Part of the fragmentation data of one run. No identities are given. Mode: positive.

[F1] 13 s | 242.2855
ions:
  218.983: 1000
  162.994: 627
  190.989: 552
  220.981: 270
  192.987: 216
  163.994: 194
  219.985: 194
  200.973: 186
  144.983: 183
  126.974: 129
  164.990: 126
  191.988: 119
  154.969: 104
  172.978: 101
  153.010: 98
  134.998: 79
  182.962: 78
  201.973: 72
  202.970: 71
  174.977: 67
  138.973: 56
  145.986: 44
  146.984: 43
  181.005: 42
  108.962: 41
  116.988: 40
  184.961: 36
  128.970: 31
  156.967: 26
  110.957: 26
  155.007: 23
  136.997: 21
  173.979: 20

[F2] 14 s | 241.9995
ions:
  162.993: 1000
  218.984: 798
  190.989: 643
  164.992: 291
  144.984: 239
  220.982: 202
  200.972: 177
  192.987: 171
  163.994: 168
  126.972: 151
  191.988: 146
  172.978: 140
  219.985: 136
  153.010: 126
  181.005: 109
  134.999: 99
  138.970: 85
  154.969: 78
  201.975: 56
  145.986: 55
  127.974: 48
  174.976: 48
  116.989: 45
  108.963: 45
  182.966: 44
  182.002: 43
  154.012: 34
  202.970: 33
  146.979: 32
  173.977: 30
  221.978: 27
  155.010: 26
  156.970: 26
  155.968: 25
  184.002: 25
  128.969: 23

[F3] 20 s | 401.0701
ions:
  245.051: 1000
  263.060: 891
  161.029: 365
  187.044: 318
  143.019: 268
  197.030: 261
  246.054: 244
  169.034: 226
  173.032: 186
  203.040: 163
  185.027: 159
  264.063: 154
  305.071: 148
  383.111: 117
  215.040: 113
  265.060: 110
  247.048: 109
  157.035: 102
  119.017: 97
  179.019: 80
  198.028: 75
  227.038: 75
  145.016: 66
  144.021: 62
  137.027: 59
  307.074: 57
  189.043: 56
  162.033: 53
  384.113: 51
  167.020: 45
  175.044: 43
  183.052: 41
  191.039: 39
  209.029: 37
  399.306: 37
  257.053: 36

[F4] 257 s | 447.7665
ions:
  133.087: 1000
  89.060: 637
  144.075: 584
  177.114: 454
  102.068: 277

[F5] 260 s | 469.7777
ions:
  133.085: 1000
  144.077: 802
  89.062: 718
  177.113: 467
  166.091: 418
  124.082: 384
  359.174: 293

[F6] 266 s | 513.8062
ions:
  133.088: 1000
  144.077: 891
  89.060: 759
  177.114: 599

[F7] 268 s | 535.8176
ions:
  133.086: 1000
  89.059: 516
  177.111: 406
  144.078: 327

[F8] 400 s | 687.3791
ions:
  409.189: 1000
  353.164: 353
  335.154: 324
  410.192: 195
  354.165: 59
  411.186: 48
  595.336: 35
  317.143: 31
  336.156: 31

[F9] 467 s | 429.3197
ions:
  429.319: 1000
  165.092: 251
  166.094: 27
  261.132: 23

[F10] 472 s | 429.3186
ions:
  429.319: 1000
  165.092: 483
  166.093: 92
  137.094: 57

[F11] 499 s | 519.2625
ions:
  519.263: 1000
  363.170: 289
  307.109: 208
  251.044: 116
  364.175: 81
  419.235: 51
  308.112: 30
  165.088: 24

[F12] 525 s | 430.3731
ions:
  165.091: 1000
  164.072: 727
  136.076: 161
  430.376: 138
  166.091: 92
  167.068: 69
  177.091: 59
  137.095: 55

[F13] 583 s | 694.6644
ions:
  694.661: 1000
  428.365: 285
  429.366: 185
  692.647: 52
  204.054: 44

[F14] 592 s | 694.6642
ions:
  694.662: 1000
  428.365: 217
  165.090: 65
  429.370: 61
  307.264: 33
  203.107: 31
  692.651: 29
  217.125: 26
  179.103: 23
  205.124: 22
  430.376: 22
  219.138: 20
  203.040: 18

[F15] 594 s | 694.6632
ions:
  694.661: 1000
  428.366: 262
  429.372: 121
  205.123: 66
  165.091: 62
  413.343: 34
  203.108: 31
  204.114: 24
  219.141: 24
  179.109: 22
  217.124: 19

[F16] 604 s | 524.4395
ions:
  165.092: 1000
  191.138: 709
  522.595: 496
  166.095: 141
  192.142: 96
  137.095: 54
  191.101: 52
  381.328: 49

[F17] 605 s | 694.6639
ions:
  694.662: 1000
  428.366: 214
  429.368: 72
  165.092: 46
  205.122: 41
  692.651: 31
  217.121: 24
  203.109: 23
  430.381: 14
  470.397: 14
  307.258: 12
  219.140: 12
  204.116: 12
  206.123: 10
  413.339: 10
  430.357: 9
  247.168: 9

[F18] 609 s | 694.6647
ions:
  694.664: 1000
  428.366: 212
  429.371: 112
  205.123: 55
  217.122: 42
  165.092: 37
  692.649: 31
  203.106: 26
  179.108: 22
  430.374: 21
  307.264: 16
  231.139: 14
  219.138: 12
  469.398: 12
  691.523: 11
  206.131: 10

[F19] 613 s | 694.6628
ions:
  694.664: 1000
  428.365: 254
  429.370: 88
  205.121: 56
  203.106: 42
  430.375: 26
  165.091: 26
  469.402: 25
  217.124: 21
  219.135: 18
  179.102: 17
  307.259: 15
  692.650: 14
  270.315: 13
  470.413: 12
  206.128: 11
  431.380: 10
  177.094: 10
  413.335: 9

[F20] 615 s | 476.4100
ions:
  167.071: 1000
  151.073: 364
  431.352: 302
  165.091: 271
  165.055: 242
  193.083: 155
  207.101: 145
  189.092: 127
  181.089: 122
  171.014: 118
  177.091: 115
  217.121: 100
  161.062: 97
  137.060: 94
  432.355: 92
  203.110: 83
  221.118: 82
  235.134: 78
  231.136: 73
  166.055: 69
  168.074: 69
  125.131: 60
  413.339: 56
  253.043: 54
  473.340: 54
  308.267: 53
  179.101: 53

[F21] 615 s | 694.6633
ions:
  694.663: 1000
  428.367: 299
  429.370: 96
  205.121: 63
  692.644: 38
  203.108: 37
  217.122: 35
  165.090: 27
  430.376: 25
  204.114: 24
  413.343: 22
  469.405: 21
  307.266: 17
  219.138: 15
  483.422: 13
  191.108: 12
  232.143: 10
  179.099: 10
  233.151: 8
  231.139: 8
  206.127: 8
  218.115: 8
  470.403: 8
  89.061: 7

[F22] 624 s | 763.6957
ions:
  184.073: 1000
  763.698: 620
  307.265: 152
  761.586: 120
  185.078: 77
  483.387: 57
  308.267: 56
  745.691: 49
  133.090: 36
  760.026: 35
  453.336: 33
  437.248: 31
  760.584: 29
  581.365: 29
  747.680: 29
  746.691: 25
  309.276: 25
  761.516: 25
  123.115: 24
  337.097: 24
  86.100: 23

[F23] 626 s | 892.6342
ions:
  307.263: 1000
  892.630: 497
  308.267: 207
  133.086: 158
  177.113: 99
  263.238: 99
  245.225: 72
  744.457: 69
  466.533: 63
  165.091: 61
  744.961: 60
  309.284: 57
  284.196: 52
  328.224: 48
  95.087: 48
  109.101: 45
  246.227: 44
  239.147: 43
  745.466: 43
  135.120: 41
  89.060: 41
  166.092: 39
  890.722: 38
  264.245: 36
  657.375: 35
  349.182: 34
  669.379: 33
  195.125: 32
  121.100: 32
  613.335: 31
  123.118: 31
  701.416: 31
  429.371: 30
  745.417: 30
  311.292: 29
  743.490: 29

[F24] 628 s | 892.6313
ions:
  307.263: 1000
  892.631: 403
  308.267: 292
  263.238: 157
  133.085: 127
  177.111: 83
  245.226: 82
  744.459: 68
  309.276: 66
  147.118: 49
  466.533: 47
  766.969: 41
  165.091: 41
  95.087: 38
  890.740: 38
  163.147: 37
  123.120: 36
  151.098: 36
  744.965: 36
  613.344: 36
  306.206: 34
  221.140: 33
  165.164: 32
  773.945: 32
  284.193: 32
  284.703: 30
  184.072: 30
  429.367: 30
  877.506: 28
  787.508: 27
  111.118: 27
  149.132: 26
  766.475: 26
  137.134: 26
  321.239: 26
  239.144: 26

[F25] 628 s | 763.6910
ions:
  184.073: 1000
  763.698: 686
  307.264: 190
  745.692: 81
  185.078: 70
  308.273: 61
  760.583: 56
  746.694: 54
  133.085: 48
  186.075: 36
  761.578: 35
  760.533: 33
  453.325: 32
  95.085: 30
  263.235: 28
  124.994: 27
  83.086: 25
  337.097: 24
  497.400: 23

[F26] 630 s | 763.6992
ions:
  184.073: 1000
  763.698: 893
  185.076: 168
  307.262: 151
  745.688: 78
  308.265: 72
  760.552: 51
  761.536: 49
  746.690: 49
  483.381: 45
  135.118: 38
  761.598: 38
  245.227: 36
  187.042: 33
  133.104: 32
  149.130: 31
  760.485: 31
  133.088: 27
  125.001: 26

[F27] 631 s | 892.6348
ions:
  307.263: 1000
  892.627: 386
  308.266: 173
  133.087: 166
  263.234: 147
  245.225: 73
  744.455: 68
  165.091: 58
  466.532: 55
  309.278: 53
  195.124: 52
  89.062: 49
  177.112: 44
  744.961: 43
  284.187: 40
  766.466: 40
  166.093: 39
  745.454: 39
  751.428: 37
  751.917: 36
  95.086: 34
  773.430: 33
  109.098: 32
  123.119: 31
  81.071: 31
  289.254: 30
  429.368: 30
  147.120: 28
  193.159: 28
  328.218: 28
  678.423: 27
  239.144: 26
  877.506: 26
  321.241: 26
  363.244: 25
  787.522: 25

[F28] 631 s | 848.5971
ions:
  307.265: 1000
  848.603: 522
  184.071: 223
  308.268: 180
  133.086: 163
  263.236: 133
  165.091: 130
  245.231: 87
  777.588: 67
  822.610: 66
  89.060: 61
  821.602: 59
  177.114: 56
  541.377: 56
  309.281: 50
  846.692: 48
  137.133: 45
  310.288: 42
  283.180: 40
  789.464: 38
  195.128: 38
  497.342: 36
  395.323: 34
  845.090: 34
  844.738: 34
  743.464: 33
  845.724: 31
  125.128: 30
  109.101: 29
  264.241: 29
  525.293: 29
  778.583: 29
  745.413: 28
  803.807: 28
  613.323: 28

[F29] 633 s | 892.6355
ions:
  307.264: 1000
  892.626: 417
  308.266: 188
  133.086: 147
  263.236: 121
  245.227: 99
  309.274: 66
  744.463: 66
  744.962: 62
  306.210: 53
  239.146: 48
  177.113: 46
  144.077: 45
  466.538: 41
  89.058: 38
  188.102: 37
  165.093: 36
  833.474: 35
  161.131: 34
  195.124: 30
  766.476: 30
  306.709: 30
  773.432: 30
  751.429: 29
  789.444: 27
  613.348: 26
  793.540: 25
  265.249: 24
  774.431: 24
  848.067: 24
  284.192: 23
  773.932: 22
  105.072: 22
  264.240: 22
  877.499: 21
  149.133: 21

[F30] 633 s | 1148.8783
ions:
  307.263: 1000
  308.267: 227
  263.236: 161
  245.227: 99
  1095.703: 92
  309.279: 71
  1096.715: 49
  133.087: 43
  289.253: 36
  177.114: 34
  109.104: 32
  351.285: 29
  195.121: 27
  89.062: 27
  264.238: 26
  239.148: 23
  395.321: 23
  1139.727: 22
  439.330: 21
  875.567: 21
  1093.750: 21
  151.149: 21
  333.281: 20

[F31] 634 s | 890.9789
ions:
  307.263: 1000
  308.266: 208
  133.086: 149
  263.238: 122
  177.112: 84
  245.227: 82
  744.961: 82
  744.450: 78
  309.276: 71
  165.092: 67
  283.014: 63
  283.176: 59
  89.061: 55
  306.211: 51
  887.600: 42
  888.614: 42
  773.443: 40
  466.541: 39
  195.121: 39
  163.149: 38
  264.240: 37
  569.318: 36
  834.478: 35
  109.100: 33
  284.008: 33
  284.197: 33
  321.240: 33
  751.911: 33
  887.300: 32
  239.152: 31
  95.086: 29
  707.390: 28
  745.411: 28
  460.408: 28
  188.103: 28
  271.243: 28

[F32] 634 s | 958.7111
ions:
  307.263: 1000
  516.441: 276
  958.700: 208
  308.266: 169
  263.236: 155
  443.385: 147
  133.085: 120
  517.450: 111
  955.332: 111
  165.090: 99
  179.106: 83
  528.441: 75
  177.112: 74
  956.004: 73
  245.226: 68
  444.392: 66
  955.670: 54
  309.278: 52
  195.122: 45
  701.393: 44
  956.337: 43
  954.995: 41
  95.086: 38
  264.238: 33
  518.448: 32
  123.116: 31
  529.443: 31
  745.418: 28
  956.804: 28
  221.135: 27
  515.432: 27
  239.150: 26
  89.060: 25
  283.178: 25
  956.990: 25
  955.622: 25

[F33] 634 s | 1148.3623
ions:
  307.263: 1000
  308.266: 185
  263.236: 131
  133.086: 95
  245.227: 87
  1095.701: 82
  309.274: 57
  1096.706: 48
  177.109: 37
  264.238: 33
  351.291: 28
  289.253: 28
  1144.314: 27
  195.122: 23
  109.100: 21

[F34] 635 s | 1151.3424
ions:
  307.263: 1000
  1151.347: 374
  308.266: 209
  263.236: 120
  1095.707: 72
  245.227: 70
  133.086: 68
  309.277: 48
  89.063: 39
  1096.698: 37
  701.481: 34
  351.286: 33
  264.239: 27
  177.113: 26
  341.230: 25
  281.246: 24
  1093.732: 24
  1097.716: 24
  289.253: 23
  109.101: 21
  1149.815: 21

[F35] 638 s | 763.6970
ions:
  763.695: 1000
  184.074: 472
  307.262: 252
  745.689: 116
  308.267: 47
  187.036: 46
  185.074: 39
  483.378: 37
  186.076: 36
  482.377: 35
  746.683: 35
  761.594: 34
  245.216: 33
  760.577: 33
  453.323: 32
  337.103: 32
  121.103: 26
  309.264: 26
  177.113: 24
  760.876: 23

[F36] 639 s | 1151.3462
ions:
  307.263: 1000
  1151.348: 382
  308.268: 193
  263.238: 139
  1095.701: 91
  245.226: 80
  133.086: 75
  1096.702: 63
  309.274: 57
  264.241: 52
  701.482: 39
  177.112: 39
  109.101: 27
  281.246: 26
  363.247: 24
  1148.821: 24
  963.620: 23
  439.342: 22
  351.285: 22
  341.232: 20

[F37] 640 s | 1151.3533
ions:
  307.263: 1000
  1151.347: 362
  308.267: 217
  263.236: 168
  1095.703: 108
  245.225: 77
  133.086: 58
  309.271: 54
  1096.713: 51
  177.115: 35
  281.247: 31
  701.480: 29
  701.983: 26
  89.061: 25
  1148.824: 25
  195.125: 23
  161.133: 23
  310.285: 22
  363.246: 21
  341.233: 20
  351.294: 20

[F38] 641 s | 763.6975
ions:
  763.697: 1000
  184.073: 459
  307.262: 206
  745.689: 144
  746.706: 61
  308.263: 52
  133.086: 52
  185.074: 38
  761.575: 34
  309.274: 30
  760.875: 28
  747.691: 27
  760.577: 25
  263.237: 24
  761.466: 22

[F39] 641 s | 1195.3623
ions:
  307.264: 1000
  1195.371: 607
  263.236: 198
  308.267: 176
  239.150: 99
  245.227: 97
  133.087: 91
  195.123: 84
  177.113: 60
  309.277: 56
  264.241: 50
  283.178: 43
  89.060: 41
  351.293: 39
  341.230: 35
  1051.682: 34
  333.280: 33
  1095.705: 32
  1112.814: 32
  1139.731: 30
  1113.292: 30
  1192.909: 30
  281.247: 29
  1113.797: 28
  1007.654: 25
  246.226: 23
  325.271: 23
  109.102: 23
  179.141: 23
  305.245: 22
  963.617: 22
  1052.686: 22
  1096.702: 21
  175.150: 21
  1008.655: 20

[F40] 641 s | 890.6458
ions:
  307.263: 1000
  308.267: 222
  263.239: 156
  133.087: 109
  245.228: 73
  177.111: 69
  744.459: 56
  744.967: 55
  309.278: 55
  766.471: 47
  745.457: 44
  195.125: 44
  283.178: 44
  283.019: 42
  89.061: 42
  887.622: 40
  751.421: 37
  887.277: 36
  284.199: 35
  165.091: 34
  144.079: 34
  541.373: 33
  887.557: 32
  311.290: 30
  887.326: 29
  264.242: 29
  306.211: 27
  306.711: 27
  137.131: 27
  175.145: 26
  525.289: 26
  147.119: 26
  239.149: 26
  877.507: 26
  351.290: 25
  888.284: 25

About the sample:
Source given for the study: food metagenome
Mass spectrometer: maXis
Method: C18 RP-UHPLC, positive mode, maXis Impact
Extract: ethanol
Material: Water_tap
Title: GFOP - Food - Plate8 normalLQ
MassIVE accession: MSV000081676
